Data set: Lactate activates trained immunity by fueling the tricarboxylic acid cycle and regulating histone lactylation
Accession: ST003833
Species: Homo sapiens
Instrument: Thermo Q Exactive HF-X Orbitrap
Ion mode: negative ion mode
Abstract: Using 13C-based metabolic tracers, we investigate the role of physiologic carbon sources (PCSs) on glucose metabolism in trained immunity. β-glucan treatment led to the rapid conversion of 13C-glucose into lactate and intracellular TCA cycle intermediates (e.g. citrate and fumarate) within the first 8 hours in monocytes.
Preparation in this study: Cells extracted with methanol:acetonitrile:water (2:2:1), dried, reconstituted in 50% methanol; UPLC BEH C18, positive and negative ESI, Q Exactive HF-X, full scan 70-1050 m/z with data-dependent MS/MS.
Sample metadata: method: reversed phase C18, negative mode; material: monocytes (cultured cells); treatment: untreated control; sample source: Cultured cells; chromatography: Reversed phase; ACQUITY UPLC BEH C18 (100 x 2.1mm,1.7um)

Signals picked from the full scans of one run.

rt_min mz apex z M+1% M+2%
6.73 151.0616 5.9e3 - - -
6.73 325.2027 8.3e3 1 24 -
6.73 335.0602 6.4e3 - - -
6.74 384.8628 5.5e3 - - -
6.75 370.2324 9.6e3 - - -
6.75 165.1289 5.9e3 - - -
6.75 316.8752 5.9e3 - - -
6.75 151.0616 5.3e3 - - -
6.76 253.1449 1.2e4 1 19 -
6.76 274.1122 8.7e3 - - -
6.76 352.1773 4.7e3 - - -
6.77 372.1493 4.2e3 - - -
6.77 337.2028 8.7e3 - - -
6.78 151.0616 6.5e3 - - -
6.79 161.0463 3.3e4 - - -
6.80 286.1123 8.6e3 - - -
6.80 291.1468 6.0e3 - - -
6.80 387.2396 5.4e3 - - -
6.80 323.1871 4.5e3 - - -
6.81 166.0514 9.9e3 - - -
6.81 239.1293 5.5e3 - - -
6.81 374.1651 4.4e3 - - -
6.81 381.1926 6.7e3 - - -
6.83 353.2341 6.4e3 1 27 -
6.84 165.1290 2.4e4 1 10 -
6.84 277.1449 9.1e3 1 21 -
6.85 181.0875 8.3e3 - - -
6.85 277.1061 8.1e3 - - -
6.85 257.1762 4.6e3 - - -
6.86 299.0269 6.5e3 - - -
6.87 211.0881 1.0e4 - - -
6.87 294.9538 5.5e3 - - -
6.87 200.9897 4.8e3 - - -
6.87 242.1190 4.5e3 - - -
6.87 299.0567 4.4e3 - - -
6.88 161.0461 4.4e4 - - -
6.88 242.0861 2.3e4 1 12 -
6.88 367.2134 1.6e4 - - -
6.88 371.2447 1.3e4 1 25 -
6.88 394.8915 1.3e4 - - -
6.88 303.1455 1.1e4 - - -
6.88 335.1870 9.1e3 - - -
6.88 223.1344 9.0e3 - - -
6.88 266.0529 7.6e3 - - -
6.88 252.0737 7.5e3 - - -
6.88 345.1575 6.2e3 - - -
6.88 378.9191 5.4e3 - - -
6.89 164.0722 1.7e4 - - -
6.89 229.1449 1.2e4 1 18 -
6.89 284.1872 7.7e3 - - -
6.89 151.0616 6.2e3 - - -
6.89 179.1082 4.5e3 - - -
6.89 255.1606 1.2e4 1 18 -
6.90 319.1558 3.9e3 - - -
6.90 368.2168 3.9e3 - - -
6.93 247.1343 9.5e3 - - -
6.93 272.0966 8.2e3 - - -
6.93 313.2026 4.3e3 - - -
6.94 377.2338 5.7e3 - - -
6.95 310.1122 5.0e3 - - -
6.95 251.1293 4.6e3 - - -
6.95 235.1344 4.4e3 - - -
6.95 247.1819 4.1e3 - - -
6.96 353.2341 1.4e4 1 24 -
6.96 390.9077 8.2e3 1 22 -
6.96 330.1388 6.5e3 - - -
6.96 167.0354 5.5e3 - - -
6.96 275.1656 4.6e3 - - -
6.96 329.1626 7.5e3 - - -
6.96 276.9089 7.4e3 - - -
6.96 173.0183 7.2e3 - - -
6.96 151.0616 5.8e3 - - -
6.97 321.0775 1.2e4 - - -
6.97 376.2349 7.6e3 - - -
6.97 279.1606 6.7e3 - - -
6.97 219.1395 3.9e3 - - -
6.98 312.1281 6.4e3 - - -
6.98 333.1716 5.3e3 - - -
7.00 325.2028 2.4e4 1 18 -
7.00 259.1918 3.9e3 - - -
7.00 392.9024 4.6e3 - - -
7.00 256.9271 4.0e3 - - -
7.01 222.0776 4.8e3 - - -
7.02 190.9555 2.2e4 - - -
7.02 218.9503 3.8e4 - - -
7.02 300.1281 9.3e3 - - -
7.02 208.9215 8.7e3 - - -
7.02 324.9147 7.0e3 - - -
7.02 200.9895 4.7e3 - - -
7.02 223.0287 4.3e3 - - -
7.02 316.9018 3.8e3 - - -
7.03 345.1576 4.7e4 1 17 -
7.03 151.0266 2.3e4 - - -
7.03 286.9378 2.2e4 - - -
7.03 189.8585 1.5e4 - - -
7.03 322.9941 3.9e3 - - -
7.04 165.0926 8.4e3 - - -
7.04 343.2133 5.1e3 - - -
7.05 239.0678 3.1e4 1 8 -
7.06 255.1217 2.5e4 1 14 -
7.06 197.1188 1.0e4 - - -
7.06 367.1592 8.7e3 - - -
7.06 200.9896 5.9e3 - - -
7.06 272.1119 5.4e3 - - -
7.06 323.1096 4.3e3 - - -
7.07 161.0461 3.9e4 - - -
7.07 312.0894 1.8e4 1 12 -
7.07 247.1011 6.6e3 - - -
7.07 376.2348 5.9e3 - - -
7.07 302.0604 4.0e3 - - -
7.08 393.2289 3.9e4 1 29 -
7.08 164.8366 3.2e4 - - -
7.08 397.2216 3.2e4 1 19 -
7.09 365.2108 2.4e4 1 25 27
7.09 287.0173 8.9e3 - - -
7.09 151.0615 5.2e3 - - -
7.09 331.1922 4.2e3 - - -
7.10 392.2297 2.2e4 - - -
7.10 179.0718 1.1e4 - - -
7.10 387.1928 6.1e3 - - -
7.10 333.0230 3.2e4 - - -
7.10 189.8585 1.6e4 - - -
7.10 231.1605 9.0e3 - - -
7.10 245.1186 6.4e3 - - -
7.11 223.1344 1.2e4 1 14 -
7.13 327.2185 5.1e4 1 19 -
7.13 333.2077 8.9e3 1 25 -
7.13 200.9896 5.9e3 - - -
7.13 265.1448 5.6e3 - - -
7.13 297.1349 5.3e3 - - -
7.13 345.1715 4.0e3 - - -
7.14 298.1124 3.7e4 1 14 -
7.14 211.1344 3.0e4 1 13 -
7.14 261.1499 7.5e3 - - -
7.15 313.2026 3.9e3 - - -
7.15 332.1545 7.5e3 - - -
7.15 209.0858 5.7e3 - - -
7.15 346.2356 5.2e3 - - -
7.15 243.1394 5.1e3 - - -
7.15 237.1500 4.1e3 - - -
7.17 336.2066 8.7e3 - - -
7.17 195.9538 6.0e3 - - -
7.17 363.2256 5.3e3 - - -
7.17 213.0562 3.9e3 - - -
7.18 353.2341 2.7e4 1 20 -
7.18 373.2028 2.3e4 1 24 -
7.19 200.9896 6.6e3 - - -
7.19 186.9741 3.2e4 - - -
7.19 223.0287 8.1e3 - - -
7.19 213.1137 6.7e3 - - -
7.19 210.1504 5.0e3 - - -
7.20 397.2216 3.3e4 1 22 -
7.20 225.1500 8.9e3 - - -
7.20 255.0730 8.8e3 - - -
7.20 387.1927 8.1e3 1 22 26
7.20 330.8809 5.0e3 - - -
7.21 249.1500 2.0e4 1 20 -
7.21 365.2108 2.0e4 1 24 24
7.21 256.1922 7.6e3 - - -
7.21 167.0354 5.2e3 - - -
7.22 392.2297 1.9e4 - - -
7.22 331.2406 1.0e4 - - -
7.22 336.1280 9.5e3 - - -
7.22 363.2184 5.6e3 - - -
7.22 197.1188 5.2e3 - - -
7.22 335.2234 4.8e3 - - -
7.23 187.1344 4.9e4 - - -
7.23 299.0270 6.5e3 - - -
7.25 206.1554 7.9e3 - - -
7.25 294.9099 3.8e3 - - -
7.25 320.0427 5.4e4 1 16 8
7.25 255.1214 5.2e3 - - -
7.26 153.0037 1.0e4 - - -
7.26 278.1435 7.7e3 - - -
7.26 344.8967 6.1e3 - - -
7.26 300.1281 4.8e3 - - -
7.26 388.0303 4.3e3 - - -
7.27 161.0460 3.8e4 - - -
7.27 258.9427 2.1e4 - - -
7.27 389.1978 1.2e4 1 27 -
7.27 200.9896 7.0e3 - - -
7.27 291.1606 4.2e3 - - -
7.28 381.1845 1.0e4 1 30 28
7.28 345.2079 4.1e3 - - -
7.29 354.2374 1.6e4 1 9 -
7.29 389.2105 4.0e3 - - -
7.30 213.0561 6.2e3 - - -
7.30 161.0460 3.7e4 - - -
7.31 355.2497 7.1e3 - - -
7.31 212.9704 4.1e3 - - -
7.32 186.9740 4.1e4 - - -
7.32 288.9534 1.7e4 - - -
7.32 309.2077 1.5e4 1 16 -
7.32 354.9255 1.4e4 - - -
7.32 185.1188 1.2e4 - - -
7.32 165.0198 9.7e3 - - -
7.32 376.8864 7.6e3 - - -
7.32 278.9246 7.0e3 - - -
7.32 255.1605 5.9e3 - - -
7.32 394.9181 4.8e3 - - -
7.32 362.9415 4.3e3 - - -
7.32 254.9415 4.3e3 - - -
7.32 286.1122 4.1e3 - - -
7.32 161.0461 4.6e4 - - -
7.32 248.9608 1.8e4 - - -
7.32 200.9896 8.1e3 - - -
7.32 151.0616 6.9e3 - - -
7.32 285.2075 5.6e3 - - -
7.33 190.9289 5.7e4 - - -
7.33 257.1762 3.9e4 1 14 -
7.33 326.9305 1.2e4 - - -
7.34 230.9478 4.6e3 - - -
7.34 341.1977 5.6e3 - - -
7.35 312.1281 4.4e3 - - -
7.36 288.1280 1.2e4 - - -
7.36 259.1342 4.5e3 - - -
7.36 251.1656 4.3e3 - - -
7.37 311.1869 8.2e3 1 18 -
7.38 293.1762 3.5e4 - - -
7.38 246.1536 8.0e3 - - -
7.38 344.1545 7.7e3 1 28 33
7.38 248.9139 4.5e3 - - -
7.38 298.9354 4.3e3 - - -
7.39 186.9740 4.3e4 - - -
7.39 317.1764 7.6e3 - - -
7.39 375.1857 5.4e3 - - -
7.39 167.0354 4.8e3 - - -
7.39 182.0464 4.1e3 - - -
7.40 190.9290 5.4e4 - - -
7.40 151.0266 1.5e4 - - -
7.40 226.9664 1.2e4 - - -
7.40 200.9896 9.2e3 - - -
7.40 323.2235 7.6e3 - - -
7.40 356.1546 4.7e3 - - -
7.40 331.1921 4.6e3 - - -
7.40 232.9794 4.2e3 - - -
7.42 381.1920 3.9e3 - - -
7.43 291.7958 1.4e4 - - -
7.43 192.1161 1.4e4 - - -
7.43 294.5664 1.3e4 - - -
7.43 237.1133 1.1e4 - - -
7.43 337.1833 1.1e4 - - -
7.43 345.1902 7.7e3 - - -
7.43 392.2297 6.1e3 - - -
7.43 275.1654 4.9e3 - - -
7.43 303.7987 4.0e3 - - -
7.44 193.0874 3.4e4 1 16 -
7.44 377.1590 2.0e4 - - -
7.44 294.1873 1.5e4 - - -
7.44 383.0726 1.1e4 - - -
7.44 305.1621 5.7e3 - - -
7.44 223.0287 5.4e3 - - -
7.44 155.1082 5.4e3 - - -
7.44 292.8343 4.5e3 - - -
7.44 165.0771 3.9e3 - - -
7.45 383.1459 2.5e4 - - -
7.45 393.1012 2.4e4 1 21 -
7.45 315.1580 1.4e4 - - -
7.45 339.1790 1.1e4 1 22 -
7.45 312.1282 4.7e3 - - -
7.46 193.0874 4.4e4 1 12 -
7.46 309.1712 3.1e4 1 16 -
7.46 211.1344 2.8e4 1 16 -
7.46 260.0788 1.2e4 - - -
7.46 395.2447 9.3e3 1 32 -
7.46 167.1446 8.8e3 - - -
7.46 207.1030 6.9e3 - - -
7.46 223.1343 6.1e3 - - -
7.46 241.1449 1.3e4 1 18 -
7.46 297.0475 8.4e3 - - -
7.48 160.8441 4.4e3 - - -
7.50 200.9896 9.5e3 - - -
7.50 177.0926 5.5e3 - - -
7.50 195.1395 3.8e4 1 13 -
7.50 279.1606 2.1e4 1 16 -
7.50 392.2297 6.4e3 - - -
7.50 195.1031 6.0e3 - - -
7.50 307.1169 4.7e3 - - -
7.52 324.1281 4.0e3 - - -
7.52 258.9427 1.8e4 - - -
7.52 208.9216 7.1e3 - - -
7.52 365.2107 5.9e3 - - -
7.53 190.9289 5.2e4 - - -
7.53 186.9740 5.1e4 - - -
7.53 220.8536 9.7e3 - - -
7.53 245.1186 6.2e3 - - -
7.53 344.8967 5.3e3 - - -
7.53 248.0979 4.5e3 - - -
7.53 324.9147 4.4e3 - - -
7.54 190.9555 1.9e4 - - -
7.54 254.9269 1.1e4 - - -
7.54 347.1733 7.6e3 - - -
7.54 162.9686 4.8e3 - - -
7.54 248.9139 3.8e3 - - -
7.56 321.1478 5.8e3 - - -
7.56 247.1342 5.3e3 - - -
7.56 251.1657 5.1e3 - - -
7.57 186.9741 5.2e4 - - -
7.57 354.9256 1.0e4 - - -
7.57 267.1605 7.9e3 - - -
7.57 350.9242 5.8e3 - - -
7.57 369.1751 4.0e3 - - -
7.57 200.9897 1.0e4 - - -
7.57 276.9089 5.9e3 - - -
7.57 394.9181 4.3e3 - - -
7.58 338.1438 4.3e3 - - -
7.59 283.1919 1.3e4 - - -
7.59 343.1706 1.0e4 - - -
7.59 227.1657 9.0e3 - - -
7.59 311.1507 6.3e3 - - -
7.59 306.2080 5.3e3 - - -
7.59 328.1595 4.6e3 - - -
7.59 355.2406 3.9e3 - - -
7.59 319.1921 5.2e4 1 25 -
7.59 350.1440 1.7e4 - - -
7.59 293.1686 5.7e3 - - -
7.61 188.9710 4.0e3 - - -
7.61 314.1439 3.8e3 - - -
7.61 300.1280 2.9e4 1 14 -
7.61 223.1344 1.2e4 - - -
7.61 261.1499 9.0e3 1 23 -
7.62 371.1874 6.1e3 - - -
7.62 221.1187 5.3e3 - - -
7.62 315.1971 4.4e3 - - -
7.63 374.2457 3.4e4 1 23 -
7.63 368.1545 1.3e4 1 25 -
7.63 151.0616 6.7e3 - - -
7.64 325.2028 2.5e4 1 19 -
7.64 258.1172 1.2e4 - - -
7.64 211.1344 6.3e3 - - -
7.64 292.9835 4.7e3 - - -
7.65 278.1436 9.3e3 - - -
7.65 337.2027 4.2e3 - - -
7.66 190.9290 5.6e4 - - -
7.66 349.2028 5.1e4 1 25 -
7.66 297.0476 4.7e4 - - -
7.66 373.2028 3.5e4 1 25 -
7.66 285.2076 1.8e4 1 22 -
7.66 382.2242 1.3e4 - - -
7.66 240.1609 1.3e4 - - -
7.66 298.0471 8.3e3 - - -
7.66 299.0445 6.1e3 - - -
7.66 343.9957 5.6e3 - - -
7.66 396.2035 5.0e3 - - -
7.66 315.0582 4.3e3 - - -
7.66 274.1815 4.2e3 - - -
7.66 253.1449 3.9e3 - - -
7.68 365.1977 1.9e4 1 23 -
7.68 343.2132 1.4e4 - - -
7.68 239.1656 7.0e3 - - -
7.68 302.1436 6.4e3 - - -
7.68 215.1656 3.1e4 1 11 -
7.68 379.2407 8.9e3 - - -
7.68 225.1500 7.6e3 - - -
7.68 399.1855 6.1e3 - - -
7.68 290.1438 5.6e3 - - -
7.68 375.0350 4.2e3 - - -
7.68 393.0456 4.0e3 - - -
7.69 393.2290 2.6e4 - - -
7.69 201.1501 2.1e4 1 12 -
7.69 379.2497 1.9e4 - - -
7.69 270.2078 1.7e4 1 21 -
7.70 240.0597 5.5e4 1 6 7
7.70 224.0284 1.7e4 - - -
7.72 257.1762 2.5e4 1 17 -
7.72 367.2135 1.5e4 1 26 -
7.72 249.1500 1.1e4 1 23 -
7.72 191.0202 8.6e3 - - -
7.72 347.0388 6.6e3 - - -
7.73 281.1375 2.2e4 1 13 -
7.73 389.1979 1.8e4 1 23 -
7.73 358.1701 7.0e3 - - -
7.73 290.0887 4.5e3 - - -
7.73 298.1277 4.1e3 - - -
7.74 267.1142 5.4e3 - - -
7.74 243.1605 4.8e3 - - -
7.74 227.1293 1.1e4 - - -
7.74 273.1500 8.7e3 - - -
7.75 295.1830 8.5e3 - - -
7.76 329.2341 4.1e4 1 18 -
7.76 259.1918 1.1e4 1 17 -
7.76 261.1499 8.0e3 - - -
7.76 314.1438 6.8e3 - - -
7.77 157.1239 2.4e4 - - -
7.77 281.1762 4.2e3 - - -
7.78 309.2077 4.4e4 1 19 -
7.78 355.2498 3.9e4 1 23 -
7.78 321.0776 1.2e4 - - -
7.78 387.1951 1.1e4 1 23 -
7.78 295.1833 8.0e3 - - -
7.78 397.2604 4.9e3 - - -
7.78 269.1762 4.5e3 - - -
7.79 333.2079 2.7e4 1 24 -
7.79 295.1920 1.8e4 1 22 -
7.79 389.2107 1.7e4 1 26 20
7.79 191.1083 1.3e4 - - -
7.79 151.0617 6.8e3 - - -
7.79 370.1703 5.7e3 - - -
7.79 220.1471 4.9e3 - - -
7.79 379.2261 4.1e3 - - -
